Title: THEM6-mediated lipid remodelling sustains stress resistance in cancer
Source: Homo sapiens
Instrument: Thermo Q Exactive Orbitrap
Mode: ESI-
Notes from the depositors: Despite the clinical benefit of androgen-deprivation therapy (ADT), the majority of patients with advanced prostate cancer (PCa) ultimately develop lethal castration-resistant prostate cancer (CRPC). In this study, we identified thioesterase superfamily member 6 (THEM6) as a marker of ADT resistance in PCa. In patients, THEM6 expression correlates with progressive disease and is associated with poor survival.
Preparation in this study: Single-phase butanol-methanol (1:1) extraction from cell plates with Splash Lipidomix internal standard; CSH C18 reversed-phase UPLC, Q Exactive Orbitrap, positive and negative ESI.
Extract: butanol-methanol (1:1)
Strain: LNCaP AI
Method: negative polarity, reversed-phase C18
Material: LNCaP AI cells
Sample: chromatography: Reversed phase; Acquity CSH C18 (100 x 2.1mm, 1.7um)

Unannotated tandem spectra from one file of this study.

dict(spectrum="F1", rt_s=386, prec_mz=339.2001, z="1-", peakList=[(57.068, 2), (65.003, 2), (87.869, 2), (183.012, 3), (221.075, 2), (279.251, 3), (339.200, 100)])

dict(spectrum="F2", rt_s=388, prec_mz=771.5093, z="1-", peakList=[(78.959, 31), (96.970, 100), (168.043, 2), (659.520, 12), (771.507, 2)])

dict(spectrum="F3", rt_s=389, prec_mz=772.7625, peakList=[(78.959, 15), (96.970, 100), (158.904, 6), (442.805, 28), (460.816, 26), (478.828, 26)])

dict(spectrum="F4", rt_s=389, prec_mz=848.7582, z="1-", peakList=[(90.969, 18), (99.991, 17), (133.822, 19), (324.726, 23), (456.845, 100), (484.024, 21), (547.562, 25)])

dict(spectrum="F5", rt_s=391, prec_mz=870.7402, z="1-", peakList=[(96.970, 100), (109.933, 21), (182.072, 17), (341.387, 18), (416.706, 18), (447.906, 19), (460.824, 22), (537.264, 20), (576.809, 33), (846.120, 20)])

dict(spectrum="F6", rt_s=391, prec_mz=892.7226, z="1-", peakList=[(108.986, 56), (154.881, 60), (184.999, 65), (324.730, 65), (537.251, 70), (544.757, 100)])

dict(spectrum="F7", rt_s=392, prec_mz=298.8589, peakList=[(73.077, 19), (73.314, 15), (91.317, 100), (100.284, 16), (124.462, 17), (147.385, 18)])

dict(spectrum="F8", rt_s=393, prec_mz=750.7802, peakList=[(96.969, 17), (110.120, 10), (175.817, 10), (183.891, 10), (194.947, 34), (198.919, 12), (216.927, 13), (318.878, 16), (402.813, 12), (420.827, 81), (428.180, 10), (438.833, 18), (456.847, 100), (624.860, 11)])

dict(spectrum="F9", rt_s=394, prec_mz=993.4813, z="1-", peakList=[(78.959, 34), (96.970, 100), (176.935, 8), (194.947, 19), (260.773, 6), (477.047, 6), (685.529, 12), (696.698, 6), (797.528, 32)])

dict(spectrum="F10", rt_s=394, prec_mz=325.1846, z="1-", peakList=[(183.012, 2), (199.238, 1), (209.017, 1), (229.911, 1), (325.185, 100)])

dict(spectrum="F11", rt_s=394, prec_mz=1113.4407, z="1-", peakList=[(78.959, 7), (96.970, 26), (141.813, 3), (176.935, 5), (197.250, 3), (198.918, 52), (216.929, 100), (314.906, 12), (343.298, 3), (545.026, 3), (584.451, 3)])

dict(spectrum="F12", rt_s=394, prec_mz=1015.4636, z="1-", peakList=[(78.959, 19), (96.970, 47), (176.936, 5), (198.919, 72), (214.216, 4), (216.929, 100), (253.088, 4), (272.878, 4), (274.204, 4), (279.900, 4), (326.061, 4), (355.904, 4), (493.215, 4), (784.851, 4)])

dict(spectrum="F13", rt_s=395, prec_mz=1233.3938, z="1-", peakList=[(96.970, 17), (143.820, 8), (198.918, 14), (216.929, 35), (300.867, 98), (318.877, 100), (328.194, 8), (336.888, 78), (387.713, 9)])

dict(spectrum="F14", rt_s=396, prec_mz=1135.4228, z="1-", peakList=[(78.959, 17), (96.970, 47), (198.918, 12), (216.928, 44), (229.034, 8), (277.960, 8), (300.867, 64), (318.876, 100), (336.889, 44), (543.517, 9), (605.075, 11), (694.196, 10), (710.429, 10), (770.754, 9)])

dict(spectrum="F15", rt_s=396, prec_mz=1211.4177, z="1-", peakList=[(96.969, 27), (198.918, 50), (216.929, 100), (261.895, 9), (278.209, 8), (314.905, 14), (363.242, 8), (389.020, 8), (537.780, 8), (1135.438, 9)])

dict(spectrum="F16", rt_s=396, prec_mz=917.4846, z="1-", peakList=[(78.959, 38), (96.970, 100), (198.919, 92), (216.929, 69), (324.742, 10), (436.019, 10), (492.422, 11), (749.102, 12), (868.221, 11)])

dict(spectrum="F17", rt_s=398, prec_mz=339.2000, peakList=[(88.048, 3), (96.960, 3), (138.118, 3), (142.120, 3), (252.753, 3), (339.200, 100)])

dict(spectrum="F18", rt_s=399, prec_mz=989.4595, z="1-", peakList=[(79.024, 9), (96.927, 9), (96.970, 12), (245.079, 10), (279.234, 100), (281.250, 83), (401.031, 11), (483.832, 12), (504.139, 11), (683.107, 11), (771.524, 68)])

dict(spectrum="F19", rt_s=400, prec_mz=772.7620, peakList=[(152.996, 5), (253.218, 8), (254.222, 5), (279.233, 100), (280.237, 75), (281.249, 93), (282.253, 71), (283.256, 3), (307.265, 7), (308.269, 5), (442.808, 3)])

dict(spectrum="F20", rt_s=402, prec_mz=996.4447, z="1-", peakList=[(78.959, 28), (96.970, 100), (176.936, 34), (194.947, 32), (335.016, 6), (363.214, 7), (697.075, 6), (703.292, 6), (713.506, 5)])

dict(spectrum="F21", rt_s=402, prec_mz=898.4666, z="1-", peakList=[(64.977, 5), (67.045, 5), (78.959, 30), (96.970, 100), (96.995, 5), (176.936, 12), (194.947, 22), (260.751, 5), (804.140, 6)])

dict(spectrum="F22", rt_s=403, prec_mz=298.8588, peakList=[(51.932, 53), (62.965, 52), (217.871, 71), (298.859, 100)])

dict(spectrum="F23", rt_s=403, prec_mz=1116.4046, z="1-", peakList=[(78.959, 14), (82.035, 8), (96.970, 46), (134.971, 8), (198.918, 50), (216.929, 100), (490.133, 9), (735.836, 10), (987.166, 11)])

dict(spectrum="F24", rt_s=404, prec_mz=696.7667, peakList=[(58.063, 59), (60.068, 49), (123.020, 68), (245.198, 67), (323.734, 63), (418.807, 72), (526.743, 100), (544.752, 99), (690.037, 71)])

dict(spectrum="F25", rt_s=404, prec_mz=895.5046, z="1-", peakList=[(78.959, 19), (79.086, 9), (96.970, 100), (182.925, 10), (213.859, 12), (242.278, 12), (279.233, 13), (305.251, 14), (329.996, 11), (412.184, 12), (734.910, 12)])

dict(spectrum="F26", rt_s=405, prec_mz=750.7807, peakList=[(96.969, 16), (194.947, 11), (216.928, 12), (253.218, 19), (254.221, 14), (318.876, 12), (420.825, 38), (438.840, 23), (445.244, 10), (456.846, 100)])

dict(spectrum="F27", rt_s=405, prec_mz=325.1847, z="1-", peakList=[(74.018, 1), (183.012, 1), (239.008, 1), (295.011, 1), (325.185, 100)])

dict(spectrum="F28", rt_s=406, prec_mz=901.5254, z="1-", peakList=[(63.941, 5), (78.959, 67), (96.970, 4), (152.996, 39), (171.007, 100), (255.233, 57), (257.142, 6), (281.249, 39), (378.196, 6), (391.225, 8), (673.481, 23), (681.615, 6), (901.525, 27)])

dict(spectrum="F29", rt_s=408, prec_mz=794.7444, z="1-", peakList=[(58.990, 16), (65.983, 14), (65.990, 14), (279.234, 22), (281.248, 100), (303.233, 66), (314.206, 19), (486.531, 18), (696.043, 18), (763.084, 19)])

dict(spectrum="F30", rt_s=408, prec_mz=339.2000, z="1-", peakList=[(87.876, 2), (124.145, 2), (136.835, 2), (251.860, 2), (339.200, 100)])

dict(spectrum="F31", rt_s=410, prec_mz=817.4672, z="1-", peakList=[(96.960, 10), (118.131, 2), (152.996, 3), (227.202, 30), (281.249, 100), (283.926, 2), (437.230, 3), (719.489, 39), (755.594, 3)])

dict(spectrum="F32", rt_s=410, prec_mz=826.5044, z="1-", peakList=[(78.959, 34), (96.970, 100), (107.877, 6), (108.076, 5), (627.714, 6), (736.779, 8)])

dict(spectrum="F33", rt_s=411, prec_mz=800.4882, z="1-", peakList=[(78.959, 27), (96.970, 100), (253.216, 2), (280.238, 3), (307.257, 2), (570.959, 2)])

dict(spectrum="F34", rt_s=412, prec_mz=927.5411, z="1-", peakList=[(78.959, 54), (152.996, 39), (163.909, 5), (171.007, 100), (281.249, 98), (356.356, 5), (417.242, 26), (432.430, 5), (450.444, 5), (543.282, 5), (699.501, 19), (727.017, 5), (773.549, 6), (927.543, 28)])

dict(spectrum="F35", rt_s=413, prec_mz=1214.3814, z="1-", peakList=[(92.123, 10), (96.970, 13), (164.985, 8), (194.948, 13), (198.918, 34), (216.929, 100), (266.014, 8), (314.906, 14), (350.887, 9), (409.343, 9), (421.170, 11), (669.397, 10), (964.293, 10), (1050.681, 13)])

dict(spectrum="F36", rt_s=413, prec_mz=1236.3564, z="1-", peakList=[(115.090, 10), (216.929, 13), (227.285, 12), (297.886, 12), (300.867, 73), (310.216, 12), (318.876, 100), (336.889, 82), (401.974, 11), (474.060, 12), (479.988, 13), (721.640, 12), (872.942, 12), (1178.370, 14)])

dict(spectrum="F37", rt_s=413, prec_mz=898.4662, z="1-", peakList=[(78.959, 18), (96.970, 100), (101.890, 2), (176.936, 18), (180.881, 3), (194.947, 15), (377.395, 3), (477.971, 3), (513.353, 3), (618.504, 3), (725.294, 3), (875.076, 3), (891.629, 3)])

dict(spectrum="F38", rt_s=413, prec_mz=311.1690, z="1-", peakList=[(91.324, 2), (130.107, 1), (183.012, 1), (311.169, 100)])

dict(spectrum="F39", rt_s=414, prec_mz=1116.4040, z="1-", peakList=[(84.057, 7), (96.970, 31), (109.114, 8), (112.064, 8), (198.918, 45), (216.929, 100), (284.758, 10), (305.313, 9), (314.906, 14), (347.278, 9), (978.697, 12)])

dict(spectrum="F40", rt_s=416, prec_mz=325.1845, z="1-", peakList=[(112.986, 1), (150.910, 1), (178.864, 1), (183.012, 2), (325.185, 100)])

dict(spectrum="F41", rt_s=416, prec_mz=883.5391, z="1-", peakList=[(78.959, 10), (96.970, 100), (128.099, 6), (152.996, 6), (281.249, 11), (490.144, 6), (761.780, 7), (883.538, 12)])

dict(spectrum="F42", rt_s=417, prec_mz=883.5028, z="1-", peakList=[(78.959, 22), (96.970, 100), (176.936, 5), (194.946, 6), (234.250, 3), (387.946, 3), (501.126, 4), (614.459, 4), (785.527, 8)])

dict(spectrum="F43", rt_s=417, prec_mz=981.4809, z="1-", peakList=[(78.022, 6), (78.959, 38), (96.970, 100), (105.023, 6), (176.937, 8), (355.173, 8), (785.520, 39)])

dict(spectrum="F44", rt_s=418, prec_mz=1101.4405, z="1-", peakList=[(78.959, 15), (96.970, 44), (198.918, 74), (216.928, 100), (314.906, 10), (384.261, 7), (431.073, 8), (760.686, 6)])

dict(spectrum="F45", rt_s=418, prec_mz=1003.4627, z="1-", peakList=[(78.959, 10), (96.969, 46), (141.919, 5), (198.918, 58), (216.929, 100), (242.023, 7), (296.725, 9), (391.009, 6), (443.364, 7), (446.711, 7), (543.332, 6), (563.216, 7), (950.519, 7)])

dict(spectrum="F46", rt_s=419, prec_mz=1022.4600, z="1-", peakList=[(78.959, 35), (96.970, 100), (176.936, 27), (194.947, 27), (254.195, 5), (296.822, 4), (629.287, 5), (629.415, 5), (826.503, 7)])

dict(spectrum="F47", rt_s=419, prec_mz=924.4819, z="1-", peakList=[(78.959, 22), (92.925, 3), (96.970, 100), (176.936, 17), (194.946, 7), (216.783, 3), (536.761, 4), (848.264, 4)])

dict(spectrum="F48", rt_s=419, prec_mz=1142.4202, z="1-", peakList=[(96.969, 42), (194.946, 9), (198.917, 46), (216.929, 100), (220.230, 6), (271.289, 7), (296.895, 6), (784.981, 8), (964.758, 8), (989.178, 8), (1114.814, 7)])

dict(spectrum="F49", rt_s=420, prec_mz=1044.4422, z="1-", peakList=[(74.904, 6), (78.959, 10), (96.970, 39), (97.086, 7), (198.918, 45), (216.928, 100), (293.821, 7), (352.237, 7), (536.075, 8), (919.999, 7)])

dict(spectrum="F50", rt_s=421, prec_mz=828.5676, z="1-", peakList=[(78.959, 32), (96.970, 46), (215.811, 8), (223.000, 10), (241.012, 71), (241.218, 90), (288.293, 82), (346.280, 8), (377.208, 13), (464.837, 9), (535.602, 10), (828.565, 100)])

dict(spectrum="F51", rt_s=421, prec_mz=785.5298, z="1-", peakList=[(78.959, 35), (90.909, 6), (96.970, 100), (152.997, 6), (267.233, 40), (279.233, 38), (281.249, 78), (293.250, 72), (295.264, 42), (307.264, 44), (336.272, 6), (536.166, 7), (590.206, 6), (785.533, 13)])

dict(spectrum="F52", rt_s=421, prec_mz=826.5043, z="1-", peakList=[(78.959, 26), (93.130, 3), (93.881, 3), (96.970, 100), (152.995, 3), (174.791, 3), (241.218, 5), (592.836, 4), (614.505, 4)])

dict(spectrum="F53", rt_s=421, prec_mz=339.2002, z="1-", peakList=[(85.082, 3), (94.066, 3), (183.013, 4), (200.922, 3), (246.997, 3), (339.200, 100)])

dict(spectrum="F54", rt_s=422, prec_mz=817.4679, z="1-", peakList=[(78.940, 8), (78.959, 12), (84.866, 8), (96.960, 13), (96.970, 48), (121.037, 9), (253.218, 100), (255.233, 54), (406.786, 12), (719.492, 48)])

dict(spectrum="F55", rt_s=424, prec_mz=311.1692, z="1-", peakList=[(183.012, 3), (311.169, 100)])

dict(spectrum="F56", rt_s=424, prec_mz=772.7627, peakList=[(255.234, 21), (279.233, 82), (280.236, 84), (281.248, 100), (282.252, 56), (306.253, 16), (418.313, 15), (424.797, 17), (442.806, 65), (460.819, 24), (478.831, 28), (576.799, 17), (583.361, 14), (684.837, 13)])

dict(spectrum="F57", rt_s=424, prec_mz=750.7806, peakList=[(96.970, 52), (176.936, 17), (194.946, 28), (216.930, 13), (300.870, 12), (402.813, 25), (420.826, 61), (438.836, 17), (456.847, 100), (544.552, 15)])

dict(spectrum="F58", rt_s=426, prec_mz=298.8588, peakList=[(56.074, 80), (75.041, 92), (112.035, 99), (119.895, 90), (155.187, 93), (212.144, 100)])

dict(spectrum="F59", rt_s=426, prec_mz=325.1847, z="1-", peakList=[(67.051, 1), (121.905, 1), (144.002, 1), (183.013, 2), (194.846, 1), (325.185, 100)])

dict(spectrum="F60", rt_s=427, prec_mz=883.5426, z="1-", peakList=[(78.959, 34), (236.953, 27), (281.249, 68), (283.265, 53), (288.270, 29), (293.248, 100), (421.497, 33)])

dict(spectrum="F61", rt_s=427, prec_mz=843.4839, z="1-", peakList=[(96.960, 13), (134.930, 3), (152.996, 14), (253.217, 45), (279.234, 4), (281.249, 100), (364.895, 4), (365.263, 3), (475.063, 3), (481.259, 4), (745.505, 54), (783.768, 3), (810.227, 4)])

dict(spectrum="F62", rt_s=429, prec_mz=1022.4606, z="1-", peakList=[(78.959, 32), (96.970, 100), (176.936, 14), (194.947, 26), (265.799, 7)])

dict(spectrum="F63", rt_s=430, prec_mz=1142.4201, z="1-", peakList=[(96.970, 24), (194.945, 11), (198.918, 43), (216.929, 100), (427.071, 11), (859.381, 13), (938.677, 12)])

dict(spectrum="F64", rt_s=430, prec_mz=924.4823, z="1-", peakList=[(78.959, 26), (96.970, 100), (176.936, 13), (194.947, 21), (354.662, 6), (399.183, 7), (621.101, 7), (665.684, 6), (672.737, 6), (711.125, 7), (711.248, 7)])

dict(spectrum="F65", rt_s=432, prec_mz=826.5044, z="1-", peakList=[(78.959, 31), (96.970, 100), (180.884, 7), (336.888, 14), (404.930, 8), (700.872, 8), (713.507, 8)])

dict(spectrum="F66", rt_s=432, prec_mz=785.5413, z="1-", peakList=[(152.996, 24), (253.218, 29), (254.221, 10), (255.234, 8), (267.234, 8), (279.233, 31), (281.249, 100), (282.254, 8), (293.249, 73), (295.264, 21), (307.266, 15), (383.433, 5), (698.484, 9), (785.531, 9)])

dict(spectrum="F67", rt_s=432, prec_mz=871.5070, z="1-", peakList=[(96.960, 21), (152.996, 3), (233.065, 2), (241.012, 3), (267.769, 2), (281.249, 100), (282.251, 3), (773.537, 18)])

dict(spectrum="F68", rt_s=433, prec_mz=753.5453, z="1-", peakList=[(78.959, 18), (96.970, 10), (152.996, 47), (241.218, 100), (274.122, 8), (288.293, 41), (292.694, 8), (338.972, 8), (377.211, 19), (395.221, 12), (432.764, 8), (466.335, 10), (592.854, 9), (666.508, 15)])

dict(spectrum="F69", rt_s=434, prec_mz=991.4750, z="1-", peakList=[(71.999, 4), (134.179, 3), (138.951, 4), (281.249, 100), (405.141, 3), (773.538, 32), (954.088, 4)])

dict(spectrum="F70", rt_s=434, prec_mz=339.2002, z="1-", peakList=[(55.900, 2), (208.257, 2), (295.914, 3), (302.869, 3), (339.200, 100)])

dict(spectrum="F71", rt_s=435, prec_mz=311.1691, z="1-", peakList=[(91.317, 3), (183.012, 2), (196.791, 1), (311.169, 100)])

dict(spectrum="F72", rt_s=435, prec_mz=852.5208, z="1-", peakList=[(78.045, 5), (78.959, 26), (90.879, 6), (92.105, 7), (96.970, 100), (97.955, 6), (340.661, 6), (384.377, 7)])

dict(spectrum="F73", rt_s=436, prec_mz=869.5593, peakList=[(96.960, 16), (127.927, 12), (152.996, 76), (220.156, 13), (241.012, 20), (279.233, 100), (281.248, 71), (310.337, 14), (327.148, 13), (377.249, 17), (403.259, 15), (583.487, 14), (771.523, 63), (869.562, 69)])

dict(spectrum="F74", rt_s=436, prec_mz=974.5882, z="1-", peakList=[(74.075, 5), (78.959, 29), (83.021, 6), (96.970, 100), (120.133, 6), (141.859, 7), (216.067, 5), (369.252, 6), (382.971, 7), (444.669, 6)])

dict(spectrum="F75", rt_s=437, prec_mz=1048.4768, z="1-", peakList=[(78.959, 61), (96.970, 100), (148.002, 12), (176.936, 22), (629.405, 15)])

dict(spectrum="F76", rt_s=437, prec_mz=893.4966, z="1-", peakList=[(74.064, 2), (281.249, 100), (282.252, 3), (391.708, 2), (443.914, 3), (773.536, 22)])

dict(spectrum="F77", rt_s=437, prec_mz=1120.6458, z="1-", peakList=[(78.959, 40), (96.970, 100), (110.853, 4), (191.064, 4), (198.917, 4), (204.834, 5), (222.773, 4), (275.047, 4), (594.935, 4), (629.194, 5)])

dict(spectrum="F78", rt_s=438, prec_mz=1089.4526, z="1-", peakList=[(96.970, 8), (191.048, 5), (281.249, 100), (294.859, 6), (451.222, 6), (506.875, 5), (773.538, 45)])

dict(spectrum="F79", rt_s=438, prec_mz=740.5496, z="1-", peakList=[(152.996, 8), (171.007, 3), (241.218, 41), (242.223, 2), (288.293, 100), (289.296, 4), (469.258, 3), (740.550, 26)])

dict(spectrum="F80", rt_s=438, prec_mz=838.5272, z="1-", peakList=[(96.960, 9), (152.996, 8), (241.218, 48), (288.293, 100), (740.550, 43), (741.556, 2)])

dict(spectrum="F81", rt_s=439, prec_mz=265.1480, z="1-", peakList=[(96.960, 29), (158.856, 1), (211.128, 1), (265.148, 100)])

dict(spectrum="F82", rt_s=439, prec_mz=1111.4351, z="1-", peakList=[(151.057, 5), (162.875, 5), (281.249, 100), (363.297, 5), (773.539, 69)])

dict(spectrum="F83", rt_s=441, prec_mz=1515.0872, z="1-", peakList=[(169.985, 5), (193.004, 5), (241.216, 9), (253.146, 5), (266.391, 5), (281.248, 100), (288.293, 26), (308.727, 7), (527.250, 4), (629.417, 5), (740.545, 17), (773.541, 35), (1115.845, 5), (1160.693, 6)])

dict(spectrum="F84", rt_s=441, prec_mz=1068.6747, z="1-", peakList=[(99.910, 58), (99.960, 73), (101.873, 56), (118.985, 63), (129.954, 70), (178.189, 69), (282.253, 81), (428.794, 78), (659.360, 88), (770.264, 100), (1022.676, 97)])

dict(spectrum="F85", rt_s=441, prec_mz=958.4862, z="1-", peakList=[(69.001, 13), (100.052, 13), (105.989, 13), (168.869, 15), (241.218, 17), (284.750, 15), (288.292, 90), (740.539, 100), (776.569, 18), (860.540, 55)])

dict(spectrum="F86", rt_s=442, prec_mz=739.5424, peakList=[(152.996, 10), (171.007, 3), (241.218, 54), (287.286, 40), (288.293, 100), (377.210, 3), (469.257, 6), (739.539, 9)])

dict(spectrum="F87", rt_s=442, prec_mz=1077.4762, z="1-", peakList=[(152.997, 5), (203.946, 4), (241.012, 19), (255.233, 18), (305.249, 24), (732.598, 4), (859.537, 100), (926.576, 5), (953.172, 4)])

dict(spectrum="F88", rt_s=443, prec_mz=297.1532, peakList=[(78.959, 8), (103.063, 1), (140.018, 1), (176.936, 38), (178.092, 1), (270.714, 1), (297.153, 100)])

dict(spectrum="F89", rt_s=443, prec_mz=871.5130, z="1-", peakList=[(96.960, 21), (152.996, 3), (281.249, 100), (282.253, 5), (773.536, 22), (774.542, 2)])

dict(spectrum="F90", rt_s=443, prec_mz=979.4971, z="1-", peakList=[(78.959, 9), (90.983, 6), (96.970, 6), (152.996, 7), (241.012, 32), (255.233, 33), (298.125, 6), (305.249, 51), (320.781, 6), (601.436, 6), (847.110, 6), (859.539, 100), (913.337, 6)])

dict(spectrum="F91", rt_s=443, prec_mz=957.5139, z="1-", peakList=[(96.960, 14), (115.875, 7), (218.122, 8), (241.011, 15), (255.233, 27), (269.064, 9), (305.248, 50), (424.372, 7), (483.400, 8), (542.305, 8), (859.542, 100)])
